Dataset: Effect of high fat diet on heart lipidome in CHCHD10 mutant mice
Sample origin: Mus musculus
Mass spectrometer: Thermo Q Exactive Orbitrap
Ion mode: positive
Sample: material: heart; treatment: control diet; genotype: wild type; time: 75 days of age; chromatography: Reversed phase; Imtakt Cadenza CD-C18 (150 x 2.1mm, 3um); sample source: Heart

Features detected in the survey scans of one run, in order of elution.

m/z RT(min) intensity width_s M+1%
1089.524 5.27 3.3e5 7 -
628.290 5.27 2.9e5 8 -
651.298 5.27 2.8e5 9 -
582.210 5.27 2.8e5 10 -
516.305 5.29 2.5e6 12 26
668.493 5.29 7.9e5 8 40
424.341 5.31 5.8e6 8 25
624.466 5.31 7.2e5 9 43
567.285 5.33 3.3e5 6 -
348.289 5.33 3.0e5 5 -
1063.668 5.35 1.5e6 9 63
1061.651 5.35 1.0e6 7 77
627.298 5.35 5.1e5 8 -
363.288 5.35 4.6e5 7 -
1013.654 5.35 4.4e5 7 62
1085.650 5.35 3.8e5 8 93
1089.587 5.35 3.4e5 7 -
604.291 5.35 3.1e5 7 -
408.248 5.35 2.9e5 6 -
1039.669 5.37 3.8e6 6 60
1045.622 5.37 1.4e6 9 69
1067.605 5.37 1.2e6 7 57
580.439 5.37 8.5e5 7 -
512.334 5.37 6.5e5 6 -
666.476 5.37 3.8e5 5 -
651.407 5.37 3.4e5 6 -
366.299 5.37 3.3e5 12 -
592.336 5.39 4.0e6 7 28
1089.683 5.39 1.2e6 6 55
399.249 5.39 7.6e5 7 -
502.327 5.39 6.7e5 9 -
608.310 5.41 1.7e6 7 31
1027.575 5.41 9.3e5 6 85
1021.622 5.41 8.0e5 5 49
482.324 5.41 5.7e5 8 -
1044.608 5.41 5.4e5 3 -
1043.605 5.41 4.6e5 5 -
366.336 5.41 3.1e5 6 -
572.333 5.43 2.6e6 6 37
610.349 5.43 2.5e6 8 36
361.273 5.43 2.1e6 7 26
810.598 5.43 6.0e5 7 -
1003.576 5.43 5.8e5 5 43
1049.557 5.43 4.0e5 6 -
1071.537 5.43 3.3e5 4 -
554.286 5.45 5.6e6 8 33
524.273 5.45 3.8e6 8 27
452.276 5.45 1.8e6 8 25
576.268 5.45 9.0e5 6 30
540.248 5.45 7.7e5 8 -
546.256 5.45 7.2e5 8 25
536.415 5.45 4.5e5 7 44
279.158 5.45 3.3e5 11 -
474.258 5.45 2.9e5 7 -
326.377 5.47 2.1e6 7 21
282.278 5.51 3.9e6 7 21
300.289 5.51 2.5e6 7 22
281.294 5.51 5.9e5 7 -
655.315 5.51 3.4e5 6 -
573.302 5.53 6.8e5 6 27
639.342 5.53 4.3e5 9 29
303.231 5.55 1.3e6 7 22
627.298 5.55 6.6e5 8 37
806.567 5.55 6.6e5 15 51
834.600 5.55 5.3e5 7 -
766.529 5.55 3.8e5 8 -
595.284 5.55 2.9e5 7 -
1039.669 5.57 3.1e6 6 59
468.367 5.57 1.9e6 12 25
1061.651 5.57 1.1e6 6 47
337.273 5.57 1.1e6 8 26
548.333 5.57 6.7e5 8 24
610.308 5.57 5.9e5 11 35
604.290 5.57 4.9e5 7 -
997.622 5.57 4.7e5 6 68
470.384 5.57 4.1e5 6 -
528.308 5.59 2.8e6 7 25
586.348 5.59 1.1e6 8 44
598.348 5.59 9.4e5 7 29
550.288 5.59 4.7e5 8 41
722.504 5.59 4.2e5 6 32
313.273 5.59 3.7e5 8 -
295.226 5.59 3.4e5 8 -
352.320 5.60 4.4e5 25 -
482.323 5.62 4.0e6 8 28
530.286 5.62 1.2e6 7 31
450.357 5.62 8.9e5 7 -
474.358 5.62 3.8e5 7 -
504.306 5.62 3.8e5 6 -
398.326 5.64 3.0e6 8 25
284.330 5.64 2.7e6 8 21
392.312 5.64 4.2e5 26 27
481.270 5.64 3.6e5 6 -
329.225 5.64 3.4e5 6 -
678.477 5.64 3.1e5 8 42
385.177 5.64 3.0e5 17 14
394.328 5.66 3.9e5 7 21
482.405 5.66 3.5e5 35 -
459.288 5.66 3.2e5 8 -
581.307 5.68 1.2e6 8 28
599.318 5.68 9.1e5 7 31
584.311 5.68 6.8e5 8 39
621.300 5.68 5.1e5 8 44
634.451 5.68 3.8e5 7 45
372.346 5.68 3.8e5 9 29
354.336 5.68 3.0e5 6 28
592.336 5.70 4.9e6 8 33
608.310 5.70 1.9e6 8 32
562.349 5.70 9.4e5 7 44
298.346 5.70 4.4e5 7 21
339.289 5.72 2.4e6 8 25
500.274 5.72 1.8e6 8 28
596.370 5.74 4.0e6 7 33
533.284 5.74 7.5e5 8 31
511.303 5.74 6.0e5 8 33
522.256 5.74 3.8e5 8 37
800.572 5.74 3.6e5 7 43
618.352 5.74 3.1e5 8 44
556.303 5.76 5.5e5 7 -
506.287 5.76 3.2e5 7 -
485.287 5.78 3.2e6 7 26
467.276 5.78 3.1e6 7 27
449.265 5.78 1.6e6 7 26
515.383 5.78 7.3e5 7 32
370.331 5.78 5.9e5 28 25
313.273 5.80 3.0e6 7 20
508.339 5.80 2.7e6 9 30
507.269 5.80 2.6e6 7 29
529.251 5.80 8.8e5 7 21
756.545 5.80 5.2e5 7 51
523.242 5.80 3.1e5 7 32
302.305 5.82 1.3e6 8 17
284.294 5.82 3.1e5 8 23
598.349 5.84 4.2e5 8 36
712.519 5.86 7.5e5 8 42
504.308 5.86 7.0e5 7 21
550.290 5.88 3.1e6 8 29
387.289 5.88 7.3e5 8 29
566.264 5.88 4.3e5 8 32
572.272 5.90 6.8e5 8 30
668.493 5.92 1.1e6 7 33
342.336 5.92 5.2e5 8 28
478.328 5.92 3.2e5 7 -
534.295 5.94 2.2e6 7 28
270.315 5.94 1.1e6 8 24
776.572 5.94 3.6e5 8 35
493.292 5.94 3.2e5 7 28
806.568 5.96 1.6e6 5 52
450.357 5.96 9.5e5 9 31
782.568 5.96 7.6e5 5 -
368.315 5.96 4.9e5 11 26
758.568 5.96 2.9e5 5 -
624.467 5.98 8.8e5 8 37
475.297 5.98 3.1e5 8 24
594.352 6.00 8.4e5 9 36
256.299 6.00 6.6e5 9 18
506.360 6.00 3.2e5 9 28
732.545 6.02 4.7e5 8 37
610.370 6.02 3.8e5 8 37
368.352 6.04 1.3e6 8 31
360.362 6.04 6.5e5 7 30
806.567 6.06 2.0e6 5 -
580.441 6.06 1.0e6 7 27
834.599 6.06 5.4e5 11 48
783.571 6.06 4.5e5 8 -
808.578 6.06 4.5e5 6 -
758.568 6.06 4.5e5 4 -
556.303 6.06 4.3e5 6 -
832.581 6.06 3.7e5 8 -
810.598 6.06 3.5e5 4 -
831.571 6.06 3.4e5 6 -
664.294 6.06 3.4e5 5 -
760.582 6.06 3.3e5 7 71
444.367 6.08 5.4e6 12 27
551.380 6.08 2.0e6 6 19
629.314 6.08 1.1e6 5 -
531.404 6.08 9.8e5 7 14
612.324 6.08 8.8e5 5 20
567.354 6.08 7.1e5 6 35
688.519 6.08 6.4e5 6 -
645.288 6.08 4.8e5 4 -
606.307 6.08 4.2e5 6 -
614.483 6.08 3.8e5 19 39
1065.683 6.10 2.2e6 5 68
1050.745 6.10 4.7e5 3 -
1043.701 6.12 4.7e6 6 59
462.297 6.12 1.0e6 9 -
505.346 6.12 5.4e5 7 -
556.440 6.12 4.9e5 6 -
580.360 6.14 1.9e6 14 28
1055.641 6.14 1.4e6 5 73
778.993 6.14 8.9e5 8 -
536.415 6.14 8.3e5 9 -
478.327 6.16 4.9e6 9 19
765.985 6.16 3.0e6 7 64
644.493 6.16 1.1e6 6 -
1026.659 6.16 9.5e5 6 139
313.273 6.16 3.7e5 9 -
1029.625 6.17 4.4e6 7 53
1014.153 6.17 2.6e6 6 -
